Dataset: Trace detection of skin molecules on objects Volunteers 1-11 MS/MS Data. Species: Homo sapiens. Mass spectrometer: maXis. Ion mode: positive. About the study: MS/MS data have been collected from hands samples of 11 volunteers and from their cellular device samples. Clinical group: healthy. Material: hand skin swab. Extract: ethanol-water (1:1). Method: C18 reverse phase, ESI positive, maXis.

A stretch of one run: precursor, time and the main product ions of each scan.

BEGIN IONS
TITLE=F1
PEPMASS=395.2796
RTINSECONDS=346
158.155 118
267.165 135
303.046 132
304.815 108
315.183 108
317.206 115
326.152 192
355.146 152
358.214 122
371.199 108
373.160 142
379.224 118
393.264 128
395.274 999
END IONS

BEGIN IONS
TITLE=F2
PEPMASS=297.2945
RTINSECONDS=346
75.000 216
123.080 833
169.986 999
219.200 150
221.156 566
231.094 416
239.240 833
240.238 849
255.158 533
257.265 400
259.154 350
260.093 166
279.229 533
295.221 782
END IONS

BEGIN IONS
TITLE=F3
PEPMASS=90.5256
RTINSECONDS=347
75.012 268
79.018 840
88.023 999
89.018 177
END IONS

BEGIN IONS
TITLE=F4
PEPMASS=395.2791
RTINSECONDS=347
122.019 208
142.938 179
146.892 217
161.057 183
275.202 179
290.195 187
320.879 238
334.226 191
339.258 183
345.969 204
353.423 213
355.153 974
359.868 208
395.276 999
END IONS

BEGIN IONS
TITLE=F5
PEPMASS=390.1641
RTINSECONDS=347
124.029 398
149.024 330
259.158 466
261.178 488
269.259 315
270.183 315
287.187 999
288.200 315
290.198 353
309.185 323
342.994 390
360.174 360
367.147 646
368.154 443
END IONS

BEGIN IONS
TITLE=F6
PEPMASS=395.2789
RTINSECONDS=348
142.937 211
214.175 138
244.175 177
325.175 127
341.147 135
355.153 999
355.216 180
355.688 121
356.187 132
357.148 146
370.142 127
371.149 127
379.312 138
395.275 636
END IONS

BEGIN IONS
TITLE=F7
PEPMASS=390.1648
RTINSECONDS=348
172.939 453
250.946 509
261.174 657
269.183 703
287.187 518
287.224 490
333.193 398
342.236 462
349.136 509
367.143 999
368.159 416
369.142 398
385.171 768
385.219 407
END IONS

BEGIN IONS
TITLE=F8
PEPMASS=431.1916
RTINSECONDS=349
225.156 264
241.148 195
243.166 355
269.178 173
274.921 195
287.189 493
305.195 192
349.136 600
349.294 182
350.136 280
367.146 999
368.149 264
369.132 276
385.158 600
END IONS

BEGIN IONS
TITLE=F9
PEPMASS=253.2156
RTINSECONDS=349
119.084 54
210.108 164
219.064 345
237.244 291
246.939 372
253.215 999
END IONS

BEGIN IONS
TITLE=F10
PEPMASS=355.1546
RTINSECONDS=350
97.099 65
107.083 42
142.939 51
165.187 38
208.891 43
245.229 51
263.239 41
280.243 40
296.297 105
297.213 45
331.199 65
337.276 75
338.346 59
355.152 999
END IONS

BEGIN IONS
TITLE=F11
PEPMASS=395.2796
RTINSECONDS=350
142.939 167
184.096 175
184.974 215
216.171 227
237.894 163
239.151 227
296.293 338
352.324 219
355.154 848
356.152 287
357.190 175
359.988 243
371.157 155
395.278 999
END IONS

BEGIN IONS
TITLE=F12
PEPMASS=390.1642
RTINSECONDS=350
98.972 259
156.185 234
243.158 313
244.166 432
251.101 253
269.099 259
271.211 253
287.191 308
305.192 273
367.142 999
368.166 373
370.192 278
385.157 656
386.153 323
END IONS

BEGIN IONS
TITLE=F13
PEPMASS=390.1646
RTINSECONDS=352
99.114 405
113.093 540
177.788 423
202.969 432
213.036 459
243.162 468
287.190 675
295.193 495
308.171 468
308.880 414
367.142 621
374.232 567
376.656 414
385.156 999
END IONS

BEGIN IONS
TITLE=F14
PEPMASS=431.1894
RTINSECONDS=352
225.151 530
243.165 799
261.176 224
287.191 608
292.146 212
303.157 232
305.192 212
321.913 216
351.134 342
367.147 999
368.148 465
385.155 306
386.159 318
429.188 779
END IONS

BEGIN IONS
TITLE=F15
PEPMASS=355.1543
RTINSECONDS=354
79.037 77
121.103 70
134.081 92
142.940 108
223.207 67
245.229 72
246.221 72
263.238 72
321.324 73
332.301 83
338.336 133
339.359 73
353.156 152
355.152 999
END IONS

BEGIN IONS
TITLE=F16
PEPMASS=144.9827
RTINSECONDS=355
98.003 286
103.955 554
104.007 335
121.964 457
121.995 292
122.020 286
123.027 384
131.961 475
133.963 262
140.878 116
144.984 999
END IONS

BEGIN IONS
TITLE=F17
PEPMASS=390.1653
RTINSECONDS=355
123.012 357
167.039 463
253.212 414
287.186 999
312.227 398
349.063 812
349.131 609
366.032 471
367.147 366
367.185 374
368.141 463
370.153 422
385.166 593
387.158 366
END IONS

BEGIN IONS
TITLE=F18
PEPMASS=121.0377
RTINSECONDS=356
103.956 926
121.035 999
END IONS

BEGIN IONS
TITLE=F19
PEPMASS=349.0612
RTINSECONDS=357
101.066 543
111.105 289
174.105 324
215.029 228
251.088 430
253.213 771
256.019 245
261.171 430
279.900 456
289.154 999
318.354 263
327.111 403
347.113 219
347.150 254
END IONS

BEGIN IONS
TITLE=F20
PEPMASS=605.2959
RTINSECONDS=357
176.074 178
261.889 159
276.917 216
297.206 197
326.701 250
354.994 178
355.152 174
401.163 159
421.230 178
485.335 166
498.139 189
528.402 163
531.355 189
605.291 999
END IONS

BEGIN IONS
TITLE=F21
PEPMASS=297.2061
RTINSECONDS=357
104.069 152
152.103 268
214.126 184
221.153 205
233.923 121
257.242 226
257.268 216
272.972 32
297.207 999
END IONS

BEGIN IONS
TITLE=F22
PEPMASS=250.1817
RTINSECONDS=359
123.087 848
135.055 773
165.087 999
189.166 584
193.109 923
209.046 942
217.111 829
END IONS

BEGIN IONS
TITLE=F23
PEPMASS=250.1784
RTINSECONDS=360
107.081 245
160.122 180
191.176 84
193.121 129
206.006 264
216.938 206
250.177 999
END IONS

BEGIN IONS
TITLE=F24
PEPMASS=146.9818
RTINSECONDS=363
83.918 128
92.933 164
95.880 164
105.953 456
106.008 219
116.999 205
123.963 712
124.015 205
126.017 110
128.952 169
130.947 150
133.975 128
144.929 141
146.981 999
END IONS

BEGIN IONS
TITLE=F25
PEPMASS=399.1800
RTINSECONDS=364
89.063 133
142.936 151
151.098 208
213.885 114
295.795 124
319.246 109
319.283 547
320.287 332
355.002 107
358.153 107
371.042 118
372.085 124
397.178 143
399.180 999
END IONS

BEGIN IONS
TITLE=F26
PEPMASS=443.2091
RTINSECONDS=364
123.115 154
140.070 127
142.938 154
169.049 173
195.060 118
310.182 124
333.152 132
351.940 121
363.244 138
365.135 110
392.349 121
421.141 107
441.218 107
443.205 999
END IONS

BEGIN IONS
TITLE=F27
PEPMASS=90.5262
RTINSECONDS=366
79.019 316
88.005 507
88.021 999
89.020 103
END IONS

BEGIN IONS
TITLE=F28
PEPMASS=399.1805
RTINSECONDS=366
89.060 124
97.099 77
105.107 69
111.114 82
126.900 75
132.062 77
133.084 172
151.097 394
182.892 73
257.239 111
265.224 73
319.286 353
320.287 116
399.179 999
END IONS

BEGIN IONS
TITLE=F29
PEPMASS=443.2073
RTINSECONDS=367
134.115 46
142.936 100
213.146 50
258.200 50
300.113 59
324.258 57
338.720 48
359.207 54
363.254 62
363.309 89
369.102 46
399.169 47
401.191 47
443.206 999
END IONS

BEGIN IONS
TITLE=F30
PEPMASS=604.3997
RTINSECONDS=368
133.092 172
234.023 169
277.181 141
333.146 999
333.843 160
334.094 147
334.150 225
387.052 179
399.169 157
466.859 150
482.811 160
489.279 188
495.227 141
587.779 147
END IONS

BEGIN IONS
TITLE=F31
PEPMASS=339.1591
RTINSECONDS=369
142.939 616
146.038 185
254.085 201
255.866 97
261.252 97
270.259 149
299.165 140
316.954 178
321.243 120
322.323 117
323.113 65
337.115 143
337.199 110
339.159 999
END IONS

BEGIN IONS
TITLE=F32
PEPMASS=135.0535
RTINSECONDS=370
121.082 282
124.048 420
135.054 999
END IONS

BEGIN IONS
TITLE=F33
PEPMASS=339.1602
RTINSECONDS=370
110.942 121
125.138 124
142.938 227
185.174 109
195.841 132
225.125 121
296.250 81
296.295 86
298.837 132
299.219 164
307.700 81
337.108 127
337.199 121
339.158 999
END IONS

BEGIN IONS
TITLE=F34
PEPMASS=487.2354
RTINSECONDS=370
154.935 108
215.120 106
301.276 87
343.698 111
407.271 77
419.164 87
421.175 102
432.662 93
433.834 83
438.186 87
445.194 87
449.271 79
474.886 77
487.230 999
END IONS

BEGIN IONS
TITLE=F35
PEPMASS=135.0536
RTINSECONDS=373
97.991 319
107.094 101
108.070 333
115.964 326
135.051 999
END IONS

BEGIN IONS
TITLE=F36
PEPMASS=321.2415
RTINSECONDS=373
99.075 109
107.069 141
151.098 201
171.103 210
240.065 97
243.008 193
278.740 44
281.259 205
283.164 72
289.697 101
319.242 109
319.291 205
321.237 999
END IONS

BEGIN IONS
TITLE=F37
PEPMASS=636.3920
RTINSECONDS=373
117.091 26
226.943 28
243.141 28
249.993 35
304.669 33
332.911 25
339.156 98
350.293 36
356.244 28
365.071 63
365.137 999
366.142 275
367.143 108
633.894 27
END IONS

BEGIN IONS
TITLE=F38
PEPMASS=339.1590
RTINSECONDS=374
114.100 171
142.938 861
144.934 176
165.021 209
211.107 185
265.104 157
280.269 185
294.080 209
298.720 81
307.271 171
337.122 138
339.157 999
END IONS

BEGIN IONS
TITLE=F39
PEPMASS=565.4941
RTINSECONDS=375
158.971 202
177.112 190
189.130 198
226.967 169
277.095 185
294.239 999
295.248 185
297.242 160
365.125 173
392.151 173
405.749 194
481.213 169
551.550 240
563.402 177
END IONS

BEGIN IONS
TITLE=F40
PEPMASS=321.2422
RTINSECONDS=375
89.060 999
99.078 555
147.121 824
151.092 475
169.204 666
211.167 618
226.185 428
251.204 539
263.242 586
281.244 555
317.985 238
319.219 491
END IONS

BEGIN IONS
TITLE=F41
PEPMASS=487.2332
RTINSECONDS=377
89.055 104
133.083 108
243.147 114
257.188 96
286.264 114
288.932 106
319.228 96
351.160 108
360.181 92
401.171 132
407.344 165
445.212 136
467.130 112
487.228 999
END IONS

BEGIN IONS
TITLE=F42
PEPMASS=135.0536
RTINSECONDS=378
84.952 95
98.022 77
105.952 147
113.913 169
135.053 999
END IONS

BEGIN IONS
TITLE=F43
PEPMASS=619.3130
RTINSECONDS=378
146.093 99
155.093 89
199.125 92
257.261 89
323.850 121
324.892 84
339.155 112
351.164 91
355.219 89
499.354 232
527.511 92
596.695 94
614.618 92
619.310 999
END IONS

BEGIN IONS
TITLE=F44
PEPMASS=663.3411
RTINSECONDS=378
212.131 77
243.144 89
289.176 60
349.176 68
363.074 63
365.133 91
370.165 63
455.349 60
543.380 305
544.387 70
637.715 92
646.388 65
650.891 80
663.335 999
END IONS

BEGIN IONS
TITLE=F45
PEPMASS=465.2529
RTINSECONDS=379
106.047 206
173.122 294
175.085 318
190.103 171
243.150 274
269.069 186
339.152 201
341.151 196
347.877 201
382.332 294
385.292 999
387.291 186
457.265 269
463.350 171
END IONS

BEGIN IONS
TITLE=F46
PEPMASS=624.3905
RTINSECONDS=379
133.085 372
135.101 338
175.141 331
298.208 338
301.846 372
339.153 999
348.223 358
394.854 427
485.270 379
611.624 358
612.864 482
614.036 365
621.400 365
622.303 606
END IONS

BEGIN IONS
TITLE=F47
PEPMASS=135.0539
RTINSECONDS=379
115.964 308
135.053 999
END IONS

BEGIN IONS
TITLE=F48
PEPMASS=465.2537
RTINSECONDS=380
91.054 320
142.935 261
269.164 359
284.913 268
301.145 300
338.171 287
338.219 307
350.285 340
362.090 307
369.159 320
385.288 999
386.295 255
424.183 372
440.170 300
END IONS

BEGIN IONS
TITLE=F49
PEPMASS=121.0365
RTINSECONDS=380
115.988 427
121.040 999
END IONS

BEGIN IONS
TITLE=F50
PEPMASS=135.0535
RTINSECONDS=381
81.868 158
135.054 999
END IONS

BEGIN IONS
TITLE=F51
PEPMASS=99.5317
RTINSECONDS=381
79.428 660
80.937 999
97.395 546
END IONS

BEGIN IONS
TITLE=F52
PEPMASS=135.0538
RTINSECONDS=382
95.862 126
106.039 140
111.023 104
124.155 112
135.053 999
END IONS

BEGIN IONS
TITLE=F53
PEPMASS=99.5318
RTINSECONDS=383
97.032 897
99.533 999
END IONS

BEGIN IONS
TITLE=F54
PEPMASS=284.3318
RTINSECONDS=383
76.023 115
102.052 115
162.020 73
165.983 69
187.145 95
201.185 65
202.992 115
233.233 47
251.164 105
253.087 107
263.908 95
265.266 73
280.060 85
284.331 999
END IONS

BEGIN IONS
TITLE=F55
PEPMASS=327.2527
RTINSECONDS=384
104.074 224
135.041 257
161.097 219
193.051 214
239.114 200
246.886 219
267.292 162
275.156 262
279.056 176
286.187 176
289.145 205
304.929 166
316.194 162
327.250 999
END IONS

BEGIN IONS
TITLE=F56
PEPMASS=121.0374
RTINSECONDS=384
84.959 683
103.954 456
111.036 999
121.041 859
END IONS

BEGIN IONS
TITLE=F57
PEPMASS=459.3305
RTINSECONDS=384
145.121 251
279.189 232
333.223 219
349.162 284
350.136 251
351.153 284
370.161 284
395.183 322
398.193 264
413.215 264
415.259 264
456.318 258
457.216 309
459.329 999
END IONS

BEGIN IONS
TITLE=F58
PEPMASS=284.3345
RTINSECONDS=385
76.040 930
135.045 740
209.167 999
216.915 844
235.166 585
243.126 224
263.849 534
267.217 500
END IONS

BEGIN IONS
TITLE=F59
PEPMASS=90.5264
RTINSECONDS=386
79.018 633
79.063 39
85.518 215
88.023 999
88.555 60
90.527 207
END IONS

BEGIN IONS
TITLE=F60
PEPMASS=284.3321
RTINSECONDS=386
139.111 235
174.006 325
175.162 265
186.020 138
191.174 60
247.202 277
256.111 295
284.332 999
END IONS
